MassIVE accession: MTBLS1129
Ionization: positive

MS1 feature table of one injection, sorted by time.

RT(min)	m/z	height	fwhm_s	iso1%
4.99	385.305	7.8e3	3	24
4.99	288.291	6.9e3	8	18
4.99	245.080	4.9e3	3	-
5.00	134.117	8.2e3	126	-
5.01	362.890	2.7e4	2	-
5.01	88.954	2.0e4	2	-
5.01	198.940	1.4e4	87	13
5.01	101.950	8.9e3	1	-
5.01	151.035	7.0e3	124	-
5.01	77.039	3.7e3	3	-
5.02	167.013	2.1e4	126	-
5.02	760.585	4.9e3	8	49
5.03	257.979	5.4e3	10	-
5.03	219.896	4.2e3	6	-
5.04	272.257	6.5e3	2	-
5.05	90.526	5.4e3	59	-
5.05	254.249	4.2e3	4	-
5.05	184.002	1.2e4	228	-
5.07	256.954	4.0e3	91	-
5.08	208.943	4.6e3	109	-
5.09	272.933	1.0e4	9	-
5.09	90.507	4.5e3	5	-
5.10	288.291	2.6e4	3	16
5.10	443.232	6.2e3	3	30
5.10	529.370	3.8e3	3	-
5.11	215.158	2.8e4	3	12
5.11	491.228	2.5e4	3	22
5.11	535.205	1.3e4	3	20
5.11	244.261	4.1e3	3	19
5.11	318.106	8.3e3	4	16
5.11	219.896	4.3e3	3	-
5.13	219.899	3.9e3	4	-
5.15	254.249	2.1e4	3	16
5.15	165.046	3.6e3	68	-
5.16	282.903	4.6e3	8	-
5.16	348.214	4.2e3	3	-
5.16	350.986	4.2e3	4	-
5.17	214.252	3.1e4	3	14
5.17	348.990	4.5e3	4	-
5.20	231.910	5.8e3	6	-
